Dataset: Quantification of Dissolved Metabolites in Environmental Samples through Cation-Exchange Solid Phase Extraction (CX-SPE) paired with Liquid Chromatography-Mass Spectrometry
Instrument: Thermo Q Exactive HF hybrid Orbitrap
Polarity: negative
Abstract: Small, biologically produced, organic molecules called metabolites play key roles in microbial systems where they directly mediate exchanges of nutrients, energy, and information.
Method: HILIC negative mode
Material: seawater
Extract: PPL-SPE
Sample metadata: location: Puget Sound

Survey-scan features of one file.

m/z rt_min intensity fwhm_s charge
116.927 0.08 3.7e7 4 -
109.040 0.08 5.6e6 4 -
83.024 0.08 5.4e6 3 -
107.035 0.08 5.1e6 6 -
68.013 0.08 3.0e6 3 -
96.959 0.08 2.8e6 4 -
122.035 0.08 2.2e6 5 -
131.035 0.08 1.7e6 4 -
99.925 0.08 1.6e6 3 -
82.040 0.08 1.6e6 3 -
82.029 0.08 1.6e6 4 -
65.997 0.08 1.4e6 4 -
95.024 0.08 1.3e6 4 -
98.024 0.08 1.2e6 4 -
82.953 0.08 1.2e6 4 -
86.024 0.08 1.2e6 4 -
72.992 0.08 1.0e6 4 -
125.035 0.08 1.0e6 4 -
97.040 0.08 9.6e5 4 -
159.067 0.08 9.3e5 5 -
99.019 0.08 8.0e5 3 -
111.019 0.08 7.9e5 4 -
114.019 0.08 6.5e5 4 -
69.008 0.08 6.3e5 4 -
96.008 0.08 6.3e5 4 -
99.055 0.08 5.8e5 4 -
113.035 0.08 5.1e5 6 -
94.029 0.08 4.9e5 6 -
88.003 0.08 4.8e5 4 -
85.040 0.08 4.6e5 4 -
115.003 0.08 3.8e5 4 -
100.003 0.08 3.8e5 4 -
110.024 0.08 3.7e5 5 -
112.039 0.08 3.7e5 4 -
74.024 0.09 2.1e6 3 -
73.016 0.11 6.3e6 3 -
61.987 0.13 1.3e7 5 -
85.998 0.13 6.1e6 3 -
212.075 0.14 1.7e8 16 1
116.927 0.14 2.7e6 7 -
80.964 0.14 1.4e6 10 -
75.008 0.14 7.3e5 145 -
106.040 0.17 1.7e7 12 1
65.013 0.17 3.2e6 5 -
109.040 0.17 2.3e6 11 -
107.035 0.17 2.0e6 7 -
91.029 0.17 1.9e6 17 1
82.040 0.17 1.7e6 7 -
92.024 0.17 1.4e6 11 -
68.013 0.17 1.1e6 16 -
145.051 0.17 1.1e6 11 -
136.051 0.17 1.1e6 7 1
66.009 0.17 9.5e5 6 -
81.045 0.17 8.5e5 17 -
131.035 0.17 7.0e5 7 -
110.035 0.17 6.3e5 17 -
134.035 0.17 6.3e5 13 -
82.029 0.17 5.9e5 17 -
124.051 0.17 5.8e5 17 -
122.035 0.17 5.2e5 11 -
95.024 0.17 5.2e5 13 -
61.001 0.17 4.9e5 20 -
107.024 0.17 4.4e5 12 -
97.040 0.17 4.3e5 12 -
111.055 0.17 4.1e5 18 -
99.019 0.17 3.7e5 17 -
83.024 0.19 2.6e6 17 -
73.028 0.19 3.5e5 70 -
132.056 0.22 1.5e6 13 1
120.056 0.22 1.1e6 12 -
105.045 0.22 7.7e5 12 -
133.051 0.22 7.5e5 11 -
171.067 0.22 7.1e5 11 1
118.040 0.22 6.3e5 13 -
82.040 0.37 1.2e6 10 -
61.987 0.40 2.8e6 33 -
96.976 0.40 3.6e5 19 -
237.124 0.42 5.4e5 131 -
206.046 0.42 4.7e5 126 -
91.029 0.61 1.3e6 10 -
66.009 0.61 3.8e5 4 -
116.927 0.76 4.1e5 37 -
96.976 0.85 3.9e5 10 -
65.013 0.87 1.9e6 8 -
109.040 0.87 1.9e6 10 1
91.029 0.87 1.5e6 10 -
68.013 0.87 8.8e5 8 -
107.043 0.87 6.3e5 10 -
148.051 0.87 5.8e5 8 -
136.051 0.87 5.6e5 8 -
66.009 0.87 5.1e5 4 -
122.035 0.87 4.5e5 8 -
95.024 0.87 4.3e5 10 -
163.062 0.89 5.3e5 8 -
131.035 0.89 3.9e5 10 -
114.935 0.89 3.5e5 9 -
159.067 0.89 3.5e5 10 -
61.987 0.90 2.4e6 11 -
135.944 0.99 4.5e5 394 -
96.976 1.10 4.0e5 13 -
147.067 1.12 3.9e5 4 -
61.987 1.14 2.7e6 26 -
114.935 1.25 3.6e5 15 -
311.169 1.29 3.7e5 15 -
109.040 1.32 1.5e6 26 -
92.024 1.32 6.7e5 12 -
68.013 1.34 4.9e5 9 -
139.006 1.36 3.5e5 30 -
293.176 1.42 4.7e5 9 1
157.123 1.51 2.0e6 7 1
213.149 1.51 3.8e5 8 -
61.987 1.53 2.1e6 6 -
171.138 1.55 6.6e5 12 1
306.880 1.56 3.2e6 7 1
304.882 1.56 1.7e6 7 1
199.134 1.56 8.0e5 7 1
173.118 1.56 4.8e5 9 1
65.013 1.58 1.4e6 23 -
82.040 1.58 1.4e6 11 -
80.916 1.58 9.5e5 9 -
78.918 1.58 7.6e5 8 -
143.107 1.60 1.4e6 6 1
132.056 1.60 9.0e5 27 1
120.056 1.60 6.8e5 11 -
130.040 1.60 5.5e5 6 -
105.045 1.60 4.8e5 7 -
273.098 1.60 4.0e5 10 1
148.051 1.60 3.8e5 26 -
226.971 1.61 2.6e6 6 1
61.987 1.61 2.4e6 6 -
227.129 1.63 4.8e5 12 1
205.159 1.64 4.8e5 498 1
243.171 1.64 3.9e5 8 -
185.118 1.66 3.2e6 7 1
61.987 1.67 2.3e6 9 -
211.097 1.69 4.5e5 22 -
165.040 1.69 3.8e5 7 -
278.849 1.71 1.3e6 7 1
276.851 1.71 7.0e5 6 -
129.091 1.71 5.3e5 7 -
223.061 1.71 3.7e5 7 -
271.119 1.72 5.0e5 13 -
213.113 1.74 6.1e5 14 1
227.108 1.74 4.9e5 12 1
215.092 1.80 1.0e6 7 1
185.027 1.80 7.2e5 8 1
171.102 1.82 4.3e6 9 1
149.060 1.82 8.8e5 6 -
179.071 1.83 6.0e5 6 -
187.133 1.85 8.0e5 8 1
153.091 1.85 4.4e5 8 -
183.102 1.93 4.6e6 6 1
115.075 1.93 2.4e6 6 1
198.940 1.93 1.6e6 6 1
199.007 1.94 2.5e6 6 1
61.987 1.94 2.0e6 7 -
199.097 1.94 9.9e5 11 1
106.040 2.01 1.1e7 11 1
107.035 2.01 1.6e6 11 -
109.040 2.01 1.3e6 9 -
65.013 2.01 1.2e6 13 -
138.019 2.01 1.2e6 7 1
121.051 2.01 5.9e5 11 -
149.076 2.01 5.4e5 8 -
161.986 2.01 5.0e5 7 -
133.051 2.01 4.7e5 11 -
136.051 2.01 4.7e5 10 -
131.035 2.01 4.6e5 11 -
118.040 2.01 4.4e5 11 -
147.067 2.01 4.0e5 4 -
82.029 2.01 4.0e5 11 -
110.035 2.01 3.9e5 10 -
61.987 2.04 2.1e6 7 -
227.092 2.04 6.0e5 28 -
181.086 2.04 3.8e5 22 -
157.086 2.07 5.1e6 8 1
173.118 2.11 1.1e6 8 1
145.051 2.11 6.4e5 11 -
134.035 2.11 3.6e5 11 -
114.935 2.14 3.7e5 48 -
169.086 2.15 3.4e6 6 1
61.987 2.18 2.0e6 11 -
185.081 2.18 1.8e6 7 1
167.087 2.22 4.4e5 6 -
91.021 2.23 2.2e6 5 -
101.060 2.23 1.0e6 5 -
245.103 2.23 8.4e5 7 -
143.070 2.25 4.2e6 4 1
159.102 2.25 3.4e6 4 -
171.066 2.25 2.4e6 6 1
157.050 2.25 2.0e6 4 -
231.087 2.25 1.5e6 9 1
137.076 2.25 1.1e6 5 -
243.088 2.25 6.5e5 6 -
311.114 2.25 6.4e5 6 -
97.065 2.25 6.0e5 4 -
257.103 2.25 5.9e5 5 -
159.066 2.25 5.8e5 5 -
187.061 2.25 5.8e5 6 -
125.060 2.25 5.5e5 5 -
199.061 2.25 5.4e5 9 -
295.119 2.25 5.2e5 7 -
136.070 2.25 5.1e5 5 -
229.108 2.25 5.1e5 7 -
283.119 2.25 4.9e5 7 -
285.098 2.25 4.8e5 6 -
325.130 2.25 4.8e5 8 -
297.098 2.25 4.7e5 7 -
281.103 2.25 4.5e5 10 -
201.124 2.25 4.5e5 10 -
309.099 2.25 4.4e5 6 -
309.135 2.25 4.4e5 8 -
337.130 2.25 4.4e5 10 -
241.108 2.25 4.3e5 6 -
323.114 2.25 4.3e5 9 -
299.114 2.25 4.2e5 6 -
239.093 2.25 4.1e5 6 -
197.082 2.25 4.0e5 9 -
297.135 2.25 4.0e5 7 -
253.108 2.25 4.0e5 7 -
185.045 2.25 3.9e5 7 -
313.130 2.25 3.9e5 8 -
339.109 2.25 3.7e5 8 -
127.039 2.25 3.7e5 11 -
183.066 2.25 3.6e5 19 -
241.072 2.25 3.6e5 7 -
381.156 2.25 3.5e5 6 -
267.088 2.25 3.5e5 7 -
173.045 2.26 3.2e6 4 -
121.028 2.26 3.2e6 5 1
129.055 2.26 2.7e6 6 1
127.075 2.26 1.1e6 5 -
215.092 2.26 8.6e5 6 -
201.077 2.26 5.3e5 17 -
269.103 2.26 5.0e5 7 -
169.050 2.26 4.9e5 5 -
312.171 2.26 4.3e5 5 -
187.097 2.26 4.3e5 5 -
353.125 2.26 3.8e5 9 -
229.072 2.26 3.8e5 6 -
255.088 2.26 3.8e5 9 -
179.071 2.26 3.7e5 5 -
251.114 2.26 3.7e5 4 -
186.113 2.28 5.2e5 4 -
61.001 2.28 4.1e5 47 -
117.055 2.28 4.0e5 5 -
85.028 2.29 4.2e5 76 -
87.044 2.31 6.0e5 25 -
96.976 2.32 4.8e5 68 -
61.987 2.37 2.2e6 5 -
61.987 2.50 2.3e6 8 -
68.013 2.51 5.1e5 6 -
136.051 2.51 4.2e5 6 -
148.051 2.51 3.8e5 6 -
107.035 2.53 1.4e6 7 -
109.040 2.53 1.3e6 15 -
96.976 2.56 5.9e5 14 -
105.045 2.78 4.7e5 27 -
61.987 2.79 2.1e6 5 -
96.976 2.79 6.6e5 17 -
169.833 2.81 4.2e5 8 -
337.906 2.83 1.0e6 9 -
134.864 2.83 4.4e5 8 -
339.904 2.83 4.3e5 9 -
114.935 2.84 5.0e6 7 1
132.867 2.84 6.4e5 9 -
123.901 2.84 5.0e5 10 -
109.040 2.92 1.4e6 4 -
106.040 2.94 1.1e7 13 1
91.029 2.94 1.1e6 27 -
82.040 2.94 9.8e5 17 -
132.056 2.94 9.6e5 27 1
92.024 2.94 7.3e5 13 -
120.056 2.94 6.6e5 27 1
145.051 2.94 6.2e5 13 -
121.051 2.94 5.6e5 5 -
130.040 2.94 5.4e5 23 -
133.051 2.94 5.0e5 13 -
136.051 2.94 4.0e5 8 -
110.035 2.94 4.0e5 13 -
118.040 2.94 3.9e5 23 -
163.062 2.94 3.9e5 23 -
124.051 2.94 3.6e5 16 -
139.006 3.04 3.6e5 112 -
61.987 3.11 2.4e6 19 -
65.013 3.12 1.1e6 6 -
115.039 3.14 5.0e5 10 -
129.060 3.15 6.8e6 15 1
61.987 3.17 2.4e6 8 -
115.039 3.23 5.0e5 11 1
107.035 3.28 1.6e6 18 -
92.024 3.28 7.5e5 9 -
136.051 3.28 3.9e5 16 -
61.987 3.29 2.2e6 5 -
163.062 3.33 3.9e5 16 -
61.987 3.37 2.1e6 5 -
199.170 3.50 3.9e5 424 -
139.006 3.50 3.5e5 12 -
82.040 3.51 9.0e5 7 -
114.935 3.55 4.6e5 5 -
96.976 3.56 7.2e5 44 -
109.040 3.59 1.5e6 37 1
92.024 3.59 6.0e5 6 -
133.051 3.59 3.8e5 8 -
136.051 3.59 3.5e5 16 -
114.935 3.65 4.4e5 11 -
110.975 3.67 3.4e6 8 1
115.039 3.78 5.7e5 33 -
61.987 3.80 2.2e6 8 -
96.976 3.84 7.9e5 33 -
107.035 3.86 1.5e6 28 -
65.013 3.86 1.3e6 14 -
163.062 3.86 4.6e5 37 -
131.035 3.86 3.5e5 37 -
61.987 3.91 2.3e6 7 -
61.987 3.97 2.3e6 6 -
107.043 4.03 6.4e5 7 -
61.987 4.06 2.4e6 6 -
114.019 4.06 2.2e6 14 -
115.026 4.08 4.1e6 15 -
114.935 4.12 4.4e5 23 -
148.051 4.16 4.0e5 5 -
61.987 4.23 2.4e6 6 -
114.935 4.33 4.0e5 4 -
139.006 4.33 3.7e5 87 -
61.987 4.34 2.2e6 4 -
172.957 4.38 7.7e5 127 -
114.935 4.39 3.8e5 4 -
109.040 4.42 1.6e6 25 -
91.029 4.42 1.3e6 9 -
82.040 4.42 1.1e6 7 -
124.051 4.42 3.5e5 8 -
96.976 4.56 7.4e5 27 -
96.976 4.63 8.0e5 4 -
126.904 4.64 1.1e6 14 -
114.935 4.66 4.1e5 32 -
61.996 4.70 5.3e5 11 -
133.051 4.70 4.8e5 10 -
61.978 4.70 3.8e5 8 -
65.013 4.72 1.4e6 5 -
92.024 4.72 6.8e5 7 -
145.051 4.72 6.5e5 9 -
163.062 4.72 4.2e5 17 1
66.009 4.72 3.9e5 11 -
68.013 4.72 3.9e5 17 -
93.008 4.72 3.5e5 6 -
256.236 4.74 4.3e5 383 -
131.035 4.74 4.2e5 9 -
283.265 4.75 1.6e6 527 -
62.984 4.75 1.2e6 11 -
61.987 4.78 2.6e8 11 1
146.965 4.80 2.5e6 17 -
273.077 4.80 9.5e5 12 1
124.983 4.80 4.3e5 13 -
209.949 4.80 3.9e5 14 -
248.894 4.80 3.9e5 8 -
65.013 4.86 1.2e6 7 -
82.040 4.86 9.9e5 23 -
107.043 4.86 6.5e5 12 -
118.040 4.86 4.7e5 20 -
150.066 4.86 3.7e5 12 -
179.087 4.87 4.8e6 19 1
180.094 4.87 6.7e5 18 1
114.935 4.98 3.6e5 4 -
173.045 5.05 1.1e6 22 -
114.935 5.05 3.6e5 21 -
89.023 5.38 4.0e5 37 -
106.040 5.39 1.2e7 13 1
132.056 5.39 9.3e5 14 1
120.056 5.39 7.4e5 13 1
121.051 5.39 6.3e5 14 1
130.040 5.39 5.7e5 13 1
105.045 5.39 5.4e5 14 -
136.051 5.39 5.1e5 13 1
163.062 5.39 4.8e5 12 1
131.035 5.39 4.7e5 12 -
133.051 5.39 4.7e5 14 -
147.067 5.39 4.2e5 8 -
114.935 5.39 3.6e5 8 -
90.009 5.39 3.5e5 9 -
82.040 5.41 1.2e6 14 -
92.024 5.41 1.0e6 12 1
145.051 5.41 7.2e5 14 1
68.013 5.41 6.1e5 14 -
118.040 5.41 4.6e5 14 -
150.066 5.41 4.3e5 10 -
148.051 5.41 4.2e5 14 -
124.051 5.41 4.1e5 14 -
61.987 5.42 2.6e6 7 -
106.040 5.57 1.7e7 4 1
83.024 5.57 2.3e6 11 -
107.035 5.57 2.3e6 4 1
109.040 5.57 1.9e6 5 1
91.029 5.57 1.8e6 5 1
132.056 5.57 1.5e6 4 1
65.013 5.57 1.4e6 17 1
82.040 5.57 1.2e6 9 -
92.024 5.57 1.2e6 4 -
120.056 5.57 1.0e6 4 -
145.051 5.57 9.7e5 4 1
